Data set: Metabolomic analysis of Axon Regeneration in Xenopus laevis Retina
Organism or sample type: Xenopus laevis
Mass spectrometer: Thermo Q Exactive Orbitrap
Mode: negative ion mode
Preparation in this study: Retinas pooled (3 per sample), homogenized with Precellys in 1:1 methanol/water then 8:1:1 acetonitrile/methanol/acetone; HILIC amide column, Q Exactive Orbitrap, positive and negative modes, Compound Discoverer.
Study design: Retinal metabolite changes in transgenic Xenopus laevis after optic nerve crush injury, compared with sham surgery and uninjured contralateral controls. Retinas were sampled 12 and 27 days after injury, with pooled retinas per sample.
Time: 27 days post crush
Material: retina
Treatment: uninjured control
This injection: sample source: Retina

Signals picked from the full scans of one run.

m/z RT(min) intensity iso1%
139.0009 0.12 3.6e4 -
305.9633 0.12 2.4e4 -
236.0868 0.12 2.0e4 -
158.8459 0.12 1.7e4 -
123.9009 0.12 1.6e4 -
189.9310 0.20 2.9e4 -
172.8671 0.20 2.5e4 -
191.8545 0.20 2.1e4 -
107.9926 0.20 1.9e4 -
135.9699 0.20 9.8e3 -
231.9314 0.20 7.3e3 -
238.8581 0.20 3.2e3 -
141.8940 0.20 1.8e3 -
249.9423 0.20 1.8e3 -
267.9530 0.20 1.8e3 -
82.9706 0.22 3.1e4 -
159.8685 0.22 2.0e4 -
105.9592 0.22 1.7e4 -
104.9527 0.22 4.1e3 -
318.7982 0.22 4.0e3 -
135.9118 0.22 3.2e3 -
154.9227 0.22 2.8e3 -
243.8993 0.22 2.6e3 -
297.8274 0.22 2.5e3 -
376.8126 0.22 2.5e3 -
161.8490 0.22 2.0e3 -
162.9815 0.24 3.7e4 -
178.8797 0.24 1.0e4 -
118.0035 0.24 7.3e3 -
594.3223 0.24 5.5e3 -
418.0809 0.24 4.9e3 -
87.7161 0.24 4.2e3 -
362.9698 0.24 3.8e3 -
87.7144 0.24 3.6e3 -
220.8139 0.24 3.5e3 -
267.7482 0.24 2.1e3 -
84.9893 0.24 1.9e3 -
165.9022 0.24 1.7e3 -
164.0040 0.26 2.6e4 -
168.9885 0.26 1.8e4 -
381.1602 0.26 1.5e4 -
193.8150 0.26 1.3e4 -
387.0781 0.26 3.0e3 -
248.9605 0.27 4.1e4 -
142.8956 0.27 2.9e4 -
178.8148 0.27 2.8e4 -
158.8458 0.27 2.7e4 -
159.8685 0.27 2.6e4 -
216.8766 0.27 2.4e4 -
129.9748 0.27 2.3e4 -
316.9480 0.27 2.2e4 -
185.8650 0.27 2.1e4 -
200.1188 0.27 2.0e4 -
148.0064 0.27 2.0e4 -
176.8166 0.27 2.0e4 -
214.1346 0.27 2.0e4 11
182.8960 0.27 2.0e4 -
258.9160 0.27 1.9e4 -
190.9999 0.27 1.9e4 -
186.1030 0.27 1.9e4 -
123.9010 0.27 1.7e4 -
235.9259 0.27 1.6e4 -
132.8696 0.27 1.6e4 -
219.0965 0.27 1.6e4 -
138.0046 0.27 1.4e4 -
135.9699 0.27 1.4e4 -
224.8032 0.27 1.4e4 -
384.9356 0.27 1.2e4 -
257.8192 0.27 1.2e4 -
166.8324 0.27 1.1e4 -
332.9221 0.27 1.1e4 -
256.0495 0.27 1.0e4 -
248.8870 0.27 1.0e4 -
119.9459 0.27 9.4e3 -
173.0843 0.27 9.3e3 -
146.9650 0.27 8.7e3 -
196.9464 0.27 8.6e3 -
180.8116 0.27 8.3e3 -
249.0992 0.27 8.1e3 -
125.8980 0.27 7.7e3 -
277.1307 0.27 7.2e3 -
206.0124 0.27 7.1e3 -
181.8992 0.27 6.8e3 -
241.8988 0.27 6.7e3 -
161.8749 0.27 6.6e3 -
138.9058 0.27 6.1e3 -
315.8043 0.27 5.9e3 -
259.8163 0.27 5.8e3 -
191.9312 0.27 5.8e3 -
338.8592 0.27 5.7e3 -
168.8747 0.27 5.6e3 -
87.7139 0.27 5.3e3 -
186.8634 0.27 5.1e3 -
212.8839 0.27 5.1e3 -
452.9231 0.27 5.0e3 -
206.9212 0.27 4.9e3 -
345.1835 0.27 4.8e3 -
253.7726 0.27 4.8e3 -
306.9667 0.27 4.6e3 -
144.9423 0.27 4.5e3 -
182.8994 0.27 4.5e3 -
116.9274 0.27 4.4e3 -
236.0805 0.27 4.2e3 -
143.8641 0.27 4.2e3 -
127.8962 0.27 4.1e3 -
191.9283 0.27 3.6e3 -
408.1793 0.27 3.6e3 -
520.9103 0.27 3.4e3 -
305.7756 0.27 3.4e3 -
314.1124 0.27 3.3e3 -
257.7680 0.27 3.3e3 -
224.8266 0.27 3.2e3 -
306.9194 0.27 3.1e3 -
124.9539 0.27 3.0e3 -
468.8969 0.27 2.7e3 -
536.8842 0.27 2.5e3 -
130.9565 0.27 2.5e3 -
145.9487 0.27 2.5e3 -
132.8510 0.27 2.4e3 -
157.8621 0.27 2.3e3 -
192.9320 0.27 2.1e3 -
84.9497 0.27 2.1e3 -
107.9926 0.29 2.8e4 -
192.9283 0.29 1.0e4 -
208.9874 0.29 3.5e3 -
250.8841 0.29 3.4e3 -
400.9096 0.29 3.2e3 -
128.9319 0.29 3.1e3 -
789.4430 0.29 2.6e3 -
992.7207 0.29 2.0e3 -
421.2269 0.31 3.5e4 25
132.8636 0.31 8.3e3 -
325.1844 0.31 6.5e3 -
311.1689 0.31 4.7e3 -
238.9315 0.31 4.6e3 -
326.9035 0.31 4.2e3 -
146.8909 0.31 4.0e3 -
352.8536 0.31 3.6e3 -
339.2001 0.31 3.5e3 -
308.7696 0.31 3.4e3 -
118.9296 0.31 3.2e3 -
498.7842 0.31 2.9e3 -
170.8719 0.31 2.3e3 -
265.9509 0.31 2.2e3 -
296.9814 0.31 2.1e3 -
352.0728 0.32 1.9e3 -
264.9346 0.34 8.5e3 -
178.9036 0.34 3.9e3 -
112.9871 0.34 2.1e3 -
87.7168 0.34 1.8e3 -
190.0035 0.36 4.0e3 -
172.0912 0.36 3.8e3 -
236.0958 0.36 3.6e3 -
121.0033 0.36 3.4e3 -
187.1064 0.36 3.1e3 -
132.8713 0.36 2.9e3 -
265.1480 0.36 1.8e3 -
169.8343 0.38 4.1e3 -
164.0040 0.39 2.3e4 -
232.7638 0.39 1.7e4 -
326.8301 0.39 1.1e4 -
117.0182 0.39 3.8e3 -
308.9642 0.39 3.7e3 -
267.7482 0.39 3.1e3 -
159.8443 0.39 2.9e3 -
245.9887 0.39 2.9e3 -
258.0466 0.39 2.8e3 -
328.8308 0.39 2.5e3 -
224.9086 0.39 2.1e3 -
305.9633 0.41 4.1e4 -
172.8671 0.41 3.2e4 -
107.9926 0.41 3.2e4 -
191.8545 0.41 2.2e4 -
227.7935 0.41 1.8e4 -
230.7661 0.41 1.5e4 -
179.9021 0.41 1.5e4 -
309.9584 0.41 1.3e4 -
192.9283 0.41 1.3e4 -
207.9181 0.41 1.3e4 -
234.7613 0.41 1.2e4 -
258.9847 0.41 1.2e4 -
178.9766 0.41 1.1e4 -
126.8799 0.41 1.1e4 -
159.8778 0.41 1.0e4 -
188.9325 0.41 1.0e4 -
144.8939 0.41 1.0e4 -
335.8621 0.41 1.0e4 -
102.9556 0.41 9.6e3 -
125.8991 0.41 8.7e3 -
169.8732 0.41 8.7e3 -
98.9056 0.41 7.8e3 -
188.8608 0.41 7.7e3 -
186.0013 0.41 7.3e3 -
144.8926 0.41 6.7e3 -
228.9938 0.41 6.3e3 -
114.9887 0.41 6.3e3 -
325.8331 0.41 5.9e3 -
250.1116 0.41 5.2e3 -
328.1280 0.41 5.1e3 -
181.8602 0.41 4.4e3 -
229.7907 0.41 4.2e3 -
386.8417 0.41 4.2e3 -
159.8859 0.41 4.0e3 -
179.8632 0.41 3.9e3 -
136.8648 0.41 3.7e3 -
260.1405 0.41 3.3e3 -
139.8960 0.41 2.9e3 -
173.8282 0.41 2.9e3 -
182.8099 0.41 2.8e3 -
321.1027 0.41 2.7e3 -
197.9225 0.41 2.4e3 -
343.8203 0.41 2.4e3 -
209.0612 0.41 2.3e3 -
240.8552 0.41 2.3e3 -
115.0025 0.41 2.3e3 -
87.7157 0.41 2.1e3 -
98.9478 0.41 2.1e3 -
348.0102 0.41 1.8e3 -
248.8024 0.43 3.1e3 -
232.1089 0.43 2.9e3 -
164.0040 0.45 1.9e4 -
132.8642 0.45 9.6e3 -
172.0831 0.45 4.8e3 -
212.8843 0.45 4.3e3 -
236.7587 0.45 3.9e3 -
257.9191 0.45 3.9e3 -
102.9008 0.45 2.1e3 -
87.7170 0.45 2.0e3 -
307.7727 0.45 2.0e3 -
224.0772 0.45 2.0e3 -
264.1355 0.45 2.0e3 -
327.8302 0.45 1.9e3 -
189.8646 0.45 1.8e3 -
265.8774 0.45 1.8e3 -
171.8313 0.48 5.5e3 -
92.0058 0.50 4.2e4 -
144.9908 0.50 1.8e4 -
93.0067 0.50 1.4e4 -
312.7313 0.50 7.6e3 -
314.7291 0.50 5.1e3 -
118.0134 0.50 5.0e3 -
100.9038 0.50 3.9e3 -
194.8551 0.50 3.7e3 -
81.9769 0.50 2.6e3 -
196.8522 0.50 2.4e3 -
196.8924 0.50 2.0e3 -
162.8653 0.50 1.7e3 -
112.9824 0.52 3.8e3 -
160.8670 0.52 2.4e3 -
789.4572 0.57 2.1e3 -
189.9309 0.59 1.2e4 -
246.8050 0.59 7.9e3 -
231.8291 0.59 1.8e3 -
159.8685 0.60 1.7e4 -
178.9766 0.60 1.1e4 -
177.8648 0.60 1.0e4 -
244.8067 0.60 8.7e3 -
310.7334 0.60 4.7e3 -
158.8700 0.60 4.5e3 -
160.8684 0.60 2.0e3 -
233.8272 0.60 1.8e3 -
189.8920 0.60 1.7e3 -
139.0009 0.62 3.3e4 -
248.9605 0.62 1.6e4 -
146.9377 0.62 1.6e4 -
258.9159 0.62 8.1e3 -
259.0011 0.62 5.7e3 -
173.0843 0.62 5.4e3 -
152.9246 0.62 4.8e3 -
180.8778 0.62 3.1e3 -
174.0939 0.62 2.2e3 -
298.9430 0.64 2.5e4 -
305.9634 0.64 2.4e4 -
214.8796 0.64 2.3e4 -
307.9608 0.64 2.3e4 -
180.9724 0.64 2.1e4 -
105.9592 0.64 1.5e4 -
137.0081 0.64 1.4e4 -
144.9908 0.64 1.4e4 -
128.9585 0.64 1.4e4 -
176.8166 0.64 9.7e3 -
138.0046 0.64 9.2e3 -
129.9748 0.64 9.1e3 -
82.9528 0.64 8.7e3 -
87.0021 0.64 6.4e3 -
235.9259 0.64 6.1e3 -
256.0495 0.64 5.4e3 -
224.8033 0.64 5.3e3 -
207.9182 0.64 4.8e3 -
246.1247 0.64 2.5e3 -
172.0832 0.64 2.4e3 -
215.1379 0.64 1.9e3 -
98.9478 0.64 1.8e3 -
148.9516 0.66 7.4e3 -
181.8601 0.69 2.9e3 -
180.8990 0.71 3.8e4 -
107.9927 0.71 2.8e4 -
189.9310 0.71 2.3e4 -
128.9585 0.71 2.1e4 -
146.9376 0.71 1.4e4 -
316.9481 0.71 1.2e4 -
102.9556 0.71 1.1e4 -
144.9908 0.71 1.1e4 -
258.9160 0.71 1.0e4 -
182.8960 0.71 1.0e4 -
185.8650 0.71 8.4e3 -
196.9464 0.71 8.0e3 -
192.9283 0.71 7.6e3 -
384.9358 0.71 6.7e3 -
264.9346 0.71 6.4e3 -
104.9527 0.71 3.3e3 -
197.9627 0.71 3.1e3 -
241.8989 0.71 1.8e3 -
187.0413 0.74 3.1e4 -
224.9707 0.74 6.5e3 -
180.8777 0.74 3.5e3 -
158.8700 0.76 3.0e3 -
316.7265 0.76 2.6e3 -
222.8035 0.76 2.4e3 -
87.7202 0.76 1.8e3 -
193.8149 0.80 2.5e4 -
187.8620 0.80 2.7e3 -
287.7466 0.80 2.5e3 -
316.7392 0.80 2.0e3 -
158.8458 0.81 2.1e4 -
148.0064 0.81 1.8e4 -
197.8019 0.81 3.1e3 -
160.8367 0.85 2.1e3 -
230.7660 0.87 3.3e4 -
157.8703 0.87 2.8e4 -
128.9584 0.87 2.3e4 -
234.7613 0.87 2.2e4 -
135.9699 0.87 1.6e4 -
178.8797 0.87 1.6e4 -
255.8221 0.87 1.6e4 -
255.7706 0.87 9.3e3 -
159.8778 0.87 8.1e3 -
253.7726 0.87 8.0e3 -
248.8870 0.87 7.3e3 -
214.1346 0.87 7.2e3 -
141.8670 0.87 6.6e3 -
216.8766 0.87 6.5e3 -
183.8476 0.87 6.1e3 -
178.9036 0.87 5.4e3 -
306.7724 0.87 5.1e3 -
170.8324 0.87 5.1e3 -
298.7406 0.87 4.6e3 -
328.8269 0.87 4.5e3 -
257.7679 0.87 3.8e3 -
222.8295 0.87 3.5e3 -
224.8266 0.87 3.3e3 -
306.9194 0.87 3.0e3 -
250.8841 0.87 2.8e3 -
186.8634 0.87 2.6e3 -
189.9309 0.88 4.1e4 -
138.8591 0.88 3.4e4 -
161.8416 0.88 3.2e4 -
232.7635 0.88 2.7e4 -
214.8795 0.88 2.2e4 -
82.9528 0.88 1.7e4 -
179.9020 0.88 1.7e4 -
139.0009 0.88 1.7e4 -
336.8590 0.88 1.7e4 -
128.8770 0.88 1.4e4 -
235.9259 0.88 1.4e4 -
185.8650 0.88 1.4e4 -
326.8300 0.88 1.4e4 -
197.8893 0.88 1.3e4 -
142.8957 0.88 1.3e4 -
257.8192 0.88 1.2e4 -
178.8148 0.88 1.2e4 -
335.8621 0.88 1.1e4 -
188.9325 0.88 9.9e3 -
316.8010 0.88 9.7e3 -
186.0449 0.88 9.2e3 -
196.9465 0.88 8.6e3 -
87.0022 0.88 7.4e3 -
98.9055 0.88 7.0e3 -
123.9010 0.88 6.3e3 -
236.7587 0.88 6.2e3 -
315.8043 0.88 6.1e3 -
170.8716 0.88 5.9e3 -
146.9650 0.88 5.8e3 -
118.0134 0.88 5.6e3 -
144.8937 0.88 5.6e3 -
104.9527 0.88 5.5e3 -
215.8681 0.88 5.4e3 -
225.8970 0.88 5.4e3 -
200.1187 0.88 5.3e3 -
108.9344 0.88 5.0e3 -
84.9499 0.88 4.8e3 -
152.9245 0.88 4.7e3 -
338.8592 0.88 4.4e3 -
318.7982 0.88 4.2e3 -
199.8863 0.88 4.1e3 -
317.8014 0.88 3.9e3 -
305.7755 0.88 3.9e3 -
247.8901 0.88 3.8e3 -
215.0728 0.88 3.6e3 -
119.9459 0.88 3.4e3 -
